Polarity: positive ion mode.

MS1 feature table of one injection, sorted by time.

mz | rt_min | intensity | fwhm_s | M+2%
497.306 | 11.59 | 5.5e1 | 13 | -
515.315 | 11.59 | 2.9e1 | 7 | -
111.520 | 11.59 | 2.8e1 | 13 | -
570.245 | 11.59 | 2.7e1 | 7 | -
286.122 | 11.59 | 2.2e1 | 5 | -
554.291 | 11.59 | 1.3e1 | 6 | -
452.241 | 11.59 | 5.8e1 | 8 | -
288.629 | 11.59 | 2.6e1 | 13 | -
406.187 | 11.59 | 1.6e1 | 3 | -
617.249 | 11.59 | 1.5e1 | 5 | -
544.278 | 11.60 | 3.5e1 | 5 | -
287.624 | 11.60 | 2.7e1 | 5 | -
610.240 | 11.60 | 1.4e1 | 4 | -
289.138 | 11.60 | 1.2e1 | 4 | -
101.073 | 11.60 | 1.1e1 | 8 | -
534.336 | 11.61 | 2.3e1 | 4 | -
366.300 | 11.61 | 1.2e1 | 5 | -
574.249 | 11.62 | 1.8e1 | 5 | -
313.025 | 11.62 | 1.1e1 | 6 | -
619.254 | 11.63 | 3.5e1 | 7 | -
100.509 | 11.63 | 2.9e1 | 17 | -
539.300 | 11.63 | 2.9e1 | 4 | -
115.966 | 11.63 | 2.4e1 | 12 | -
311.029 | 11.63 | 2.3e1 | 7 | -
158.963 | 11.64 | 6.2e1 | 63 | -
112.519 | 11.64 | 1.8e1 | 12 | -
554.282 | 11.64 | 1.1e1 | 5 | -
571.235 | 11.64 | 3.4e1 | 10 | -
633.190 | 11.64 | 3.0e1 | 6 | -
543.274 | 11.65 | 5.0e1 | 9 | -
141.960 | 11.65 | 3.8e1 | 9 | -
635.204 | 11.65 | 3.0e1 | 6 | -
184.988 | 11.65 | 2.7e1 | 7 | -
547.364 | 11.66 | 2.7e1 | 3 | -
498.306 | 11.66 | 2.0e1 | 4 | -
515.323 | 11.67 | 3.0e1 | 7 | -
635.194 | 11.67 | 2.7e1 | 7 | -
286.126 | 11.67 | 2.3e1 | 4 | -
309.033 | 11.67 | 1.7e1 | 2 | -
569.231 | 11.68 | 5.5e1 | 10 | -
561.376 | 11.68 | 3.1e1 | 4 | -
583.275 | 11.68 | 1.3e1 | 4 | -
335.258 | 11.69 | 5.9e1 | 4 | -
223.991 | 11.70 | 1.2e1 | 5 | -
280.235 | 11.70 | 3.4e1 | 6 | -
157.999 | 11.71 | 1.8e1 | 6 | -
112.964 | 11.72 | 1.4e1 | 3 | -
524.295 | 11.72 | 1.2e1 | 4 | -
597.300 | 11.74 | 6.5e1 | 14 | -
113.964 | 11.75 | 4.4e1 | 8 | -
139.990 | 11.75 | 4.2e1 | 25 | -
110.018 | 11.75 | 3.4e1 | 41 | -
619.280 | 11.75 | 1.8e1 | 7 | -
130.006 | 11.75 | 1.3e1 | 6 | -
353.271 | 11.76 | 2.6e1 | 3 | -
130.969 | 11.76 | 1.9e1 | 10 | -
504.269 | 11.76 | 1.1e1 | 9 | -
280.239 | 11.77 | 4.2e1 | 4 | -
165.984 | 11.78 | 1.2e1 | 5 | -
520.336 | 11.79 | 2.4e1 | 8 | -
141.959 | 11.80 | 4.0e1 | 7 | -
139.987 | 11.81 | 4.3e1 | 22 | -
478.298 | 11.81 | 1.8e1 | 9 | -
494.322 | 11.81 | 1.1e1 | 7 | -
507.269 | 11.82 | 2.7e1 | 5 | -
241.886 | 11.82 | 1.6e1 | 4 | -
186.962 | 11.83 | 4.1e1 | 9 | -
115.963 | 11.84 | 2.5e1 | 6 | -
158.005 | 11.84 | 2.2e1 | 11 | -
508.287 | 11.84 | 1.7e1 | 5 | -
113.014 | 11.84 | 1.7e1 | 13 | -
111.981 | 11.86 | 1.4e1 | 6 | -
113.966 | 11.87 | 3.8e1 | 8 | -
158.002 | 11.87 | 2.5e1 | 9 | -
156.985 | 11.87 | 1.3e1 | 5 | -
100.508 | 11.88 | 3.9e1 | 30 | -
497.345 | 11.88 | 3.2e1 | 8 | -
112.520 | 11.89 | 1.2e1 | 5 | -
141.963 | 11.91 | 4.7e1 | 6 | -
261.220 | 11.91 | 2.0e1 | 4 | -
529.245 | 11.91 | 1.6e1 | 13 | -
433.227 | 11.92 | 3.4e1 | 4 | -
336.262 | 11.92 | 3.1e1 | 4 | -
415.232 | 11.92 | 1.9e1 | 4 | -
130.963 | 11.92 | 1.6e1 | 6 | -
660.477 | 11.94 | 1.5e1 | 4 | -
130.007 | 11.94 | 1.4e1 | 7 | -
137.965 | 11.95 | 1.1e1 | 4 | -
498.396 | 11.96 | 3.3e1 | 5 | -
142.993 | 11.96 | 1.3e1 | 2 | -
154.987 | 11.97 | 1.5e1 | 3 | -
471.240 | 11.97 | 4.1e1 | 7 | -
507.272 | 11.97 | 4.1e1 | 7 | -
261.224 | 11.97 | 2.3e1 | 4 | -
111.520 | 11.98 | 3.3e1 | 20 | -
184.985 | 11.98 | 3.3e1 | 26 | -
485.379 | 11.98 | 2.1e1 | 3 | -
433.235 | 11.99 | 5.3e1 | 8 | -
117.960 | 11.99 | 1.5e1 | 4 | -
291.249 | 12.00 | 3.9e1 | 4 | -
